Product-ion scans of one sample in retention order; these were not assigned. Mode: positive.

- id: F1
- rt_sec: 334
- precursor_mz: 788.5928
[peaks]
* 184.0734;0.14
* 730.5400;1.00
* 788.5935;0.23

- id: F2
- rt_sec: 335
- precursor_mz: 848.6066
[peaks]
* 184.0729;0.52
* 457.2101;0.18
* 506.4944;0.96
* 524.4881;0.13
* 549.4783;0.35
* 552.3289;0.11
* 575.4996;0.11
* 577.5075;0.21
* 603.5483;0.10
* 703.5485;0.10
* 730.5319;1.00
* 730.5687;0.30
* 731.5240;0.23
* 731.5534;0.15
* 761.4329;0.40
* 761.4618;0.19
* 830.5686;0.59
* 830.6169;0.37

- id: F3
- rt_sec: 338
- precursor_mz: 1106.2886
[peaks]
* 184.0720;0.08
* 547.4547;0.03
* 569.4313;0.02
* 569.4562;0.04
* 693.4469;0.11
* 718.4916;0.02
* 718.5344;0.07
* 725.5543;0.03
* 730.5400;0.74
* 731.5284;0.04
* 731.5562;0.06
* 741.5380;0.04
* 752.5190;1.00
* 753.5107;0.05
* 753.5616;0.03
* 979.1789;0.02
* 1106.2908;0.87

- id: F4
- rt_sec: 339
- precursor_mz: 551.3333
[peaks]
* 327.0791;0.31
* 327.2912;0.02
* 383.1124;0.02
* 383.1413;0.38
* 439.2036;0.98
* 491.2771;0.03
* 495.2616;0.51
* 551.3270;1.00

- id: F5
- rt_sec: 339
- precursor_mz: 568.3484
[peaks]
* 327.0768;0.07
* 383.1453;0.12
* 439.2023;0.39
* 495.2696;0.29
* 551.3293;1.00

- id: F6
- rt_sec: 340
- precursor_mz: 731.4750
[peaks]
* 86.0975;0.03
* 124.9999;0.06
* 184.0728;1.00
* 185.0757;0.43
* 495.3271;0.02
* 729.2090;0.11

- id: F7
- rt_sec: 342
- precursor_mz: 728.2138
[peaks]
* 184.0732;1.00
* 185.0752;0.03
* 542.4863;0.17
* 557.4393;0.04
* 569.4437;0.06
* 693.4606;0.07
* 703.5585;0.04
* 703.5759;0.08
* 703.5985;0.14
* 713.5479;0.09
* 718.5467;0.06
* 719.5154;0.03
* 719.5608;0.08
* 720.5607;0.05
* 725.5472;0.32
* 725.5797;0.10
* 726.5250;0.05
* 726.5802;0.05

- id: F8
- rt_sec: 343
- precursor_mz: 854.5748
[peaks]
* 184.0732;0.10
* 377.3062;0.01
* 577.5187;0.19
* 626.5070;0.01
* 794.5013;0.01
* 795.5121;0.01
* 836.6190;0.01
* 837.5432;0.02
* 837.5673;0.01
* 851.8582;0.01
* 854.5686;1.00

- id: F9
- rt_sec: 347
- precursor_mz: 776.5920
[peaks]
* 184.0728;0.18
* 339.2906;0.08
* 340.2935;0.07
* 718.5390;1.00
* 776.5839;0.71

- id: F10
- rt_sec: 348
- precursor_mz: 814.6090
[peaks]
* 184.0723;0.12
* 756.5536;1.00
* 814.6051;0.27

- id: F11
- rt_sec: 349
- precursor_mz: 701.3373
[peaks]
* 124.9986;0.05
* 184.0753;0.57
* 521.5012;0.08
* 539.5327;0.10
* 560.4836;1.00
* 560.5204;0.03

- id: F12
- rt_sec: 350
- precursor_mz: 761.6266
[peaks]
* 184.0736;0.22
* 703.5771;1.00
* 761.6165;0.25

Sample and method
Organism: Homo sapiens
Medium: delipidated serum DMEM
Dose: 200 uM
Material: cells
Treatment: BSA-oleic acid
Strain: HuH-7_Lok
Method: positive mode QTOF
Time: 24 hours
Genotype: TM6SF2 E167K overexpression
Study: Metabolomics Workbench ST000680 - GNPS - Functional genomics study on Non Alcoholic fatty liver disease (NAFLD) - part III
MassIVE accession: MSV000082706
